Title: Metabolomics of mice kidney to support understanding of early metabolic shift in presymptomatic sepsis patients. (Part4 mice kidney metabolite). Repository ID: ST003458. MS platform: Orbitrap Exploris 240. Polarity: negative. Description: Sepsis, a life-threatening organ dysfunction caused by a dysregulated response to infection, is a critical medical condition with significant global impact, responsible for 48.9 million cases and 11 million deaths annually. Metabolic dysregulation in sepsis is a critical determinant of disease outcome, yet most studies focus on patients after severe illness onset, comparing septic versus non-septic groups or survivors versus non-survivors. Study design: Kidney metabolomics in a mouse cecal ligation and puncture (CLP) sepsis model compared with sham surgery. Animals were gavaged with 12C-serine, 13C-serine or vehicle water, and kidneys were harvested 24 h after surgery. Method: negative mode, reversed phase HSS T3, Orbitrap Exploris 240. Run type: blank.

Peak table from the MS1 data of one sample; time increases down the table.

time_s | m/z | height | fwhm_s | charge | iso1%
785 | 349.866 | 3.3e4 | 6 | - | -
785 | 191.932 | 3.3e4 | 7 | - | -
785 | 262.858 | 3.0e4 | 8 | - | -
785 | 117.913 | 2.9e4 | 5 | - | -
785 | 83.952 | 2.5e4 | 7 | - | -
786 | 660.709 | 3.6e4 | 5 | - | -
786 | 242.839 | 3.5e4 | 7 | - | -
786 | 306.924 | 2.5e4 | 8 | - | -
787 | 310.842 | 4.5e4 | 49 | - | -
787 | 200.852 | 3.7e4 | 10 | - | -
787 | 248.805 | 3.5e4 | 7 | - | -
787 | 141.936 | 3.4e4 | 13 | - | -
787 | 398.140 | 3.4e4 | 19 | - | -
787 | 611.717 | 4.1e4 | 30 | - | -
787 | 219.845 | 3.6e4 | 26 | - | -
787 | 146.884 | 2.9e4 | 7 | - | -
787 | 657.749 | 2.8e4 | 14 | - | -
787 | 321.872 | 2.4e4 | 5 | - | -
788 | 301.815 | 4.1e4 | 11 | - | -
788 | 110.976 | 3.9e4 | 70 | - | -
788 | 384.874 | 3.4e4 | 12 | - | -
788 | 193.840 | 3.3e4 | 5 | - | -
788 | 643.779 | 3.2e4 | 5 | - | -
788 | 248.922 | 2.8e4 | 7 | - | -
789 | 155.866 | 3.2e4 | 13 | - | -
789 | 136.984 | 3.0e4 | 22 | - | -
789 | 292.869 | 3.0e4 | 4 | - | -
789 | 215.862 | 2.8e4 | 18 | - | -
789 | 75.009 | 2.8e4 | 11 | - | -
789 | 728.810 | 2.6e4 | 8 | - | -
789 | 215.846 | 2.5e4 | 9 | - | -
789 | 460.857 | 2.1e4 | 4 | - | -
789 | 462.805 | 4.4e4 | 34 | - | -
789 | 130.984 | 3.7e4 | 9 | - | -
789 | 121.913 | 3.5e4 | 5 | - | -
789 | 92.920 | 3.1e4 | 7 | - | -
789 | 136.905 | 2.7e4 | 7 | - | -
789 | 205.014 | 2.5e4 | 7 | - | -
790 | 650.868 | 2.7e4 | 27 | - | -
791 | 276.896 | 2.6e4 | 7 | - | -
791 | 189.940 | 2.5e4 | 6 | - | -
791 | 251.938 | 3.9e4 | 8 | - | -
791 | 178.949 | 3.1e4 | 7 | - | -
791 | 570.845 | 3.1e4 | 9 | - | -
791 | 525.771 | 3.0e4 | 5 | - | -
791 | 195.874 | 2.7e4 | 4 | - | -
791 | 292.883 | 2.6e4 | 5 | - | -
792 | 304.909 | 5.9e4 | 8 | - | -
792 | 672.780 | 3.8e4 | 9 | - | -
792 | 216.870 | 3.5e4 | 7 | - | -
792 | 489.828 | 3.1e4 | 6 | - | -
792 | 654.805 | 3.1e4 | 9 | - | -
792 | 289.895 | 2.9e4 | 13 | - | -
793 | 121.923 | 4.6e4 | 71 | - | -
793 | 130.940 | 3.5e4 | 65 | - | -
793 | 164.836 | 3.3e4 | 26 | - | -
793 | 367.877 | 3.0e4 | 3 | - | -
793 | 325.833 | 2.5e4 | 6 | - | -
793 | 210.916 | 3.8e4 | 39 | - | -
793 | 396.877 | 2.8e4 | 8 | - | -
794 | 793.691 | 4.2e4 | 5 | - | -
794 | 307.893 | 3.6e4 | 5 | - | -
794 | 292.869 | 3.5e4 | 4 | - | -
794 | 251.915 | 3.4e4 | 23 | - | -
794 | 160.893 | 2.2e4 | 5 | - | -
795 | 393.894 | 4.3e4 | 111 | - | -
795 | 287.835 | 2.6e4 | 5 | - | -
795 | 147.935 | 3.8e4 | 54 | - | -
795 | 155.866 | 2.9e4 | 4 | - | -
795 | 290.854 | 2.6e4 | 5 | - | -
796 | 178.961 | 3.7e4 | 17 | - | -
796 | 117.913 | 3.7e4 | 9 | - | -
796 | 159.947 | 3.7e4 | 16 | - | -
796 | 306.924 | 3.2e4 | 6 | - | -
796 | 518.832 | 2.9e4 | 4 | - | -
797 | 100.938 | 4.4e4 | 7 | - | -
797 | 594.838 | 3.6e4 | 13 | - | -
797 | 678.796 | 2.3e4 | 7 | - | -
797 | 330.899 | 4.3e4 | 62 | - | -
797 | 257.920 | 3.2e4 | 16 | - | -
797 | 195.855 | 3.2e4 | 10 | - | -
797 | 250.884 | 2.4e4 | 5 | - | -
798 | 686.752 | 4.1e4 | 7 | - | -
798 | 215.922 | 3.7e4 | 23 | - | -
798 | 190.923 | 3.0e4 | 22 | - | -
798 | 203.074 | 2.6e4 | 5 | - | -
798 | 184.890 | 2.3e4 | 5 | - | -
799 | 657.717 | 4.4e4 | 31 | - | -
799 | 660.709 | 3.8e4 | 16 | - | -
799 | 747.691 | 4.0e4 | 70 | - | -
799 | 482.811 | 3.6e4 | 20 | - | -
800 | 480.811 | 3.9e4 | 66 | - | -
800 | 212.882 | 3.4e4 | 4 | - | -
800 | 216.870 | 3.2e4 | 14 | - | -
801 | 312.172 | 3.7e4 | 27 | - | -
801 | 357.922 | 3.7e4 | 14 | - | -
801 | 251.914 | 3.3e4 | 13 | - | -
801 | 306.908 | 2.6e4 | 7 | - | -
802 | 418.846 | 4.5e4 | 74 | - | -
802 | 398.887 | 4.0e4 | 14 | - | -
802 | 530.806 | 2.9e4 | 7 | - | -
802 | 497.813 | 2.8e4 | 11 | - | -
802 | 622.761 | 4.6e4 | 17 | - | -
802 | 300.953 | 4.4e4 | 38 | - | -
802 | 141.936 | 3.4e4 | 10 | - | -
802 | 591.762 | 3.0e4 | 10 | - | -
802 | 468.816 | 2.7e4 | 12 | - | -
802 | 466.795 | 2.2e4 | 4 | - | -
803 | 195.811 | 4.4e4 | 95 | - | -
803 | 597.790 | 4.4e4 | 65 | - | -
803 | 673.706 | 3.1e4 | 9 | - | -
803 | 174.961 | 2.9e4 | 14 | - | -
803 | 319.889 | 2.8e4 | 3 | - | -
804 | 212.921 | 4.3e4 | 10 | - | -
804 | 265.148 | 3.2e4 | 5 | - | -
804 | 289.895 | 2.6e4 | 5 | - | -
804 | 494.816 | 2.5e4 | 3 | - | -
804 | 153.900 | 4.2e4 | 84 | - | -
804 | 172.909 | 3.8e4 | 5 | - | -
804 | 432.182 | 3.3e4 | 4 | - | -
804 | 149.004 | 3.2e4 | 11 | - | -
804 | 305.860 | 3.1e4 | 20 | - | -
804 | 75.009 | 2.9e4 | 4 | - | -
804 | 187.889 | 2.9e4 | 9 | - | -
804 | 292.869 | 2.9e4 | 6 | - | -
804 | 522.776 | 2.5e4 | 7 | - | -
805 | 369.877 | 3.6e4 | 28 | - | -
805 | 155.866 | 3.0e4 | 5 | - | -
805 | 271.893 | 2.9e4 | 9 | - | -
805 | 215.846 | 2.7e4 | 8 | - | -
805 | 154.974 | 2.4e4 | 5 | - | -
806 | 222.901 | 4.4e4 | 78 | - | -
806 | 321.872 | 3.6e4 | 24 | - | -
806 | 212.882 | 3.7e4 | 13 | - | -
806 | 688.752 | 3.7e4 | 36 | - | -
806 | 220.896 | 3.7e4 | 6 | - | -
806 | 187.861 | 3.7e4 | 44 | - | -
806 | 276.896 | 2.4e4 | 8 | - | -
807 | 325.907 | 4.2e4 | 29 | - | -
807 | 544.819 | 3.7e4 | 16 | - | -
807 | 384.874 | 3.6e4 | 21 | - | -
807 | 624.754 | 3.1e4 | 3 | - | -
807 | 218.952 | 2.9e4 | 8 | - | -
808 | 146.884 | 3.6e4 | 19 | - | -
808 | 236.920 | 2.9e4 | 12 | - | -
808 | 142.925 | 2.5e4 | 7 | - | -
808 | 605.757 | 2.3e4 | 5 | - | -
808 | 518.832 | 3.6e4 | 11 | - | -
808 | 334.907 | 3.4e4 | 7 | - | -
808 | 98.907 | 3.3e4 | 39 | - | -
808 | 396.877 | 3.0e4 | 5 | - | -
808 | 164.836 | 2.9e4 | 9 | - | -
808 | 215.862 | 2.7e4 | 20 | - | -
809 | 470.838 | 4.1e4 | 7 | - | -
809 | 160.893 | 3.1e4 | 5 | - | -
809 | 195.874 | 2.9e4 | 6 | - | -
810 | 257.919 | 3.2e4 | 14 | - | -
810 | 185.911 | 3.1e4 | 21 | - | -
810 | 666.842 | 2.9e4 | 8 | - | -
810 | 292.869 | 2.6e4 | 5 | - | -
810 | 302.874 | 3.4e4 | 35 | - | -
810 | 215.922 | 3.3e4 | 6 | - | -
810 | 433.871 | 3.1e4 | 9 | - | -
810 | 218.868 | 3.0e4 | 10 | - | -
810 | 170.833 | 2.7e4 | 5 | - | -
810 | 218.860 | 2.7e4 | 10 | - | -
810 | 242.839 | 2.5e4 | 8 | - | -
811 | 110.976 | 3.7e4 | 9 | - | -
811 | 367.877 | 3.1e4 | 12 | - | -
811 | 173.876 | 3.1e4 | 6 | - | -
811 | 624.804 | 2.9e4 | 8 | - | -
811 | 411.880 | 2.7e4 | 6 | - | -
812 | 471.837 | 5.2e4 | 68 | - | -
812 | 294.879 | 3.8e4 | 3 | - | -
812 | 202.867 | 3.4e4 | 36 | - | -
812 | 383.190 | 2.7e4 | 5 | - | -
812 | 634.761 | 2.6e4 | 6 | - | -
812 | 128.871 | 2.3e4 | 6 | - | -
812 | 100.937 | 8.8e4 | 7 | - | -
812 | 75.009 | 3.6e4 | 8 | - | -
812 | 209.918 | 2.9e4 | 9 | - | -
812 | 166.994 | 2.6e4 | 7 | - | -
813 | 210.884 | 5.2e4 | 5 | - | -
813 | 519.778 | 3.4e4 | 30 | - | -
813 | 790.693 | 2.4e4 | 9 | - | -
814 | 525.772 | 3.1e4 | 25 | - | -
814 | 230.905 | 3.1e4 | 11 | - | -
814 | 644.850 | 4.0e4 | 171 | - | -
814 | 654.806 | 3.7e4 | 17 | - | -
814 | 128.950 | 3.3e4 | 13 | - | -
814 | 246.908 | 2.5e4 | 4 | - | -
815 | 686.751 | 4.9e4 | 12 | - | -
815 | 468.816 | 4.0e4 | 8 | - | -
815 | 493.819 | 3.5e4 | 13 | - | -
815 | 290.890 | 3.3e4 | 3 | - | -
815 | 92.920 | 3.2e4 | 4 | - | -
816 | 654.720 | 4.1e4 | 7 | 1 | 51
816 | 594.838 | 3.8e4 | 13 | - | -
816 | 793.690 | 3.6e4 | 6 | - | -
816 | 437.814 | 3.0e4 | 26 | - | -
